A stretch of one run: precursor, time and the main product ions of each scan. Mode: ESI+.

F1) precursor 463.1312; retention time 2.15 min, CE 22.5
73.0466 ... 9
149.0447 ... 9
167.0554 ... 15
223.0636 ... 100
225.0430 ... 14
281.0507 ... 17
285.0101 ... 7
297.0821 ... 18
299.0616 ... 91
355.0698 ... 40
359.0291 ... 6

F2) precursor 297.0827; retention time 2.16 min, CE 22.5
56.2334 ... 9
57.5491 ... 9
65.1418 ... 10
78.2712 ... 10
83.9958 ... 10
85.2289 ... 11
91.2366 ... 43
100.7376 ... 10
147.4689 ... 12
172.6865 ... 10
198.8758 ... 11
281.0507 ... 100

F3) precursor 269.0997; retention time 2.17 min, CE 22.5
116.1434 ... 2
241.0679 ... 1
269.0994 ... 100

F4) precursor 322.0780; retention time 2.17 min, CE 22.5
53.2740 ... 7
77.4919 ... 8
85.0022 ... 8
88.0192 ... 10
89.4551 ... 8
91.2361 ... 28
146.6429 ... 12
265.3426 ... 10
299.0620 ... 100

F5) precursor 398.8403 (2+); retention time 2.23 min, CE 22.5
88.0202 ... 7
88.1121 ... 8
91.2363 ... 15
102.1279 ... 13
128.1923 ... 7
140.9014 ... 7
158.9222 ... 34
167.2142 ... 8
180.9035 ... 92
221.7108 ... 7
237.5446 ... 6
250.0925 ... 72
255.2093 ... 6
282.8524 ... 55
300.8625 ... 100
316.5484 ... 6
348.0833 ... 7
378.0008 ... 7

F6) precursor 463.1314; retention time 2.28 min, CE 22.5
73.0467 ... 9
149.0450 ... 10
167.0555 ... 16
223.0636 ... 100
225.0428 ... 13
281.0504 ... 14
285.0096 ... 10
297.0827 ... 18
299.0617 ... 89
355.0699 ... 35
359.0293 ... 6
371.1017 ... 4

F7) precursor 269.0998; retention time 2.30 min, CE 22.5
116.1434 ... 4
241.0681 ... 1
269.0993 ... 100

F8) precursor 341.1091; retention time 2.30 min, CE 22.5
59.9968 ... 15
70.0849 ... 14
93.9944 ... 18
227.1693 ... 18
299.0620 ... 100

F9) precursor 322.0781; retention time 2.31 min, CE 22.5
53.5038 ... 11
54.1881 ... 12
54.8442 ... 12
56.1214 ... 13
57.5578 ... 15
91.2338 ... 58
104.4500 ... 16
132.6849 ... 15
181.1538 ... 14
250.3572 ... 17
299.0625 ... 100
299.2084 ... 15

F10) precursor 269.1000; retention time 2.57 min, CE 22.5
102.0797 ... 1
116.1434 ... 12
251.1992 ... 1
269.0992 ... 100

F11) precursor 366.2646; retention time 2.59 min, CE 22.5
88.1121 ... 100

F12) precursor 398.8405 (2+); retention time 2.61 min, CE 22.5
88.1123 ... 10
91.2317 ... 13
91.2371 ... 12
102.0549 ... 8
102.1282 ... 9
158.9221 ... 35
180.9044 ... 69
250.0918 ... 40
260.8689 ... 8
262.3970 ... 7
282.8526 ... 44
298.0974 ... 7
300.8622 ... 100
384.7092 ... 7
500.2137 ... 7
502.1181 ... 7
590.2330 ... 7
759.1269 ... 7

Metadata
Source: Homo sapiens
Acquired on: Thermo Q Exactive Orbitrap
Study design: Monophasic lipid extraction was characterised in HepG2 cancer cells. Cells were treated with a desaturase inhibitor for 24 h and compared with untreated controls to see changes in lipid families.
Strain: HepG2
Treatment: untreated control
Time: 24 h
Method: Reversed phase; Acquity CSH C18 (100 x 2.1mm, 1.7um)
Material: HepG2 cells
Data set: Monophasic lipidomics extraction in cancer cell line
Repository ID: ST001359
